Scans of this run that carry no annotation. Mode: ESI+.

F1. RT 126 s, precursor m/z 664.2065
peak,ProductMz,I(rel)
1,137.021,0.052
2,207.026,0.184
3,210.089,1.000
4,211.092,0.118
5,228.100,0.844
6,229.103,0.094
7,301.073,0.046
8,324.120,0.103
9,340.080,0.042
10,342.131,0.205
11,343.133,0.041
12,368.110,0.184
13,386.121,0.840
14,387.124,0.150

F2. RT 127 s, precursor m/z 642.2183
peak,ProductMz,I(rel)
1,108.044,0.052
2,124.087,0.122
3,156.012,0.143
4,204.044,0.336
5,279.090,1.000
6,280.093,0.144
7,318.097,0.102
8,364.137,0.047

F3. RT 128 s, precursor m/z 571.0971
peak,ProductMz,I(rel)
1,146.069,0.040
2,293.013,0.176
3,301.072,1.000
4,302.075,0.139

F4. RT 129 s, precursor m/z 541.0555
peak,ProductMz,I(rel)
1,92.049,0.083
2,108.044,0.157
3,116.028,0.037
4,156.011,1.000
5,157.015,0.060
6,271.031,0.600
7,272.034,0.074

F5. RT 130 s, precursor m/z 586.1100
peak,ProductMz,I(rel)
1,92.050,0.021
2,108.044,0.083
3,156.011,0.703
4,157.014,0.039
5,271.031,1.000
6,272.033,0.111
7,314.995,0.317
8,315.997,0.033
9,316.992,0.027

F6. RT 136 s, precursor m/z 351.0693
peak,ProductMz,I(rel)
1,90.977,0.041
2,173.095,0.360
3,174.098,0.035
4,205.085,0.515
5,206.088,0.043
6,228.124,0.011
7,287.107,0.034
8,351.069,1.000

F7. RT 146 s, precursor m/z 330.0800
peak,ProductMz,I(rel)
1,92.049,0.074
2,108.044,0.189
3,130.017,0.034
4,156.011,1.000
5,157.015,0.064
6,285.020,0.556
7,286.023,0.073

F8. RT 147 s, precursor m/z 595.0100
peak,ProductMz,I(rel)
1,89.060,0.030
2,307.002,0.318
3,308.005,0.235
4,308.999,1.000
5,310.002,0.290
6,310.994,0.103

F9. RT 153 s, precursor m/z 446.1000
peak,ProductMz,I(rel)
1,73.047,0.065
2,91.057,0.145
3,135.104,0.024
4,149.023,0.061
5,152.107,0.043
6,167.055,0.065
7,225.139,0.067
8,253.133,0.101
9,254.141,0.158
10,269.128,0.056
11,285.125,0.033
12,286.131,0.179
13,359.030,0.092
14,446.105,1.000

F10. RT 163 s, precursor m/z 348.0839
peak,ProductMz,I(rel)
1,61.017,0.037
2,66.018,0.037
3,80.948,0.053
4,81.070,0.043
5,149.023,0.058
6,215.089,0.088
7,229.105,0.086
8,257.099,0.067
9,300.085,0.054
10,301.089,0.716
11,302.098,0.259
12,318.098,0.063
13,319.100,0.185
14,348.084,1.000

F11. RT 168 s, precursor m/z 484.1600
peak,ProductMz,I(rel)
1,59.049,0.050
2,90.976,0.067
3,94.951,0.059
4,110.066,0.054
5,137.847,0.069
6,188.787,0.075
7,191.143,0.062
8,298.130,0.251
9,310.070,0.070
10,352.866,0.070
11,484.165,1.000

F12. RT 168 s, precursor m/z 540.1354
peak,ProductMz,I(rel)
1,54.907,0.027
2,73.029,0.041
3,89.060,0.145
4,116.092,0.028
5,133.086,0.030
6,177.112,0.033
7,202.053,0.030
8,214.087,0.039
9,238.110,0.029
10,270.112,1.000
11,271.116,0.169
12,509.184,0.031
13,524.227,0.031
14,529.066,0.035

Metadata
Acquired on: Q Exactive
Material: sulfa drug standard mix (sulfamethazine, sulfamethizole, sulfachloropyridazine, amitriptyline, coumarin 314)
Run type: standard
Data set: ONR RatStudy
MassIVE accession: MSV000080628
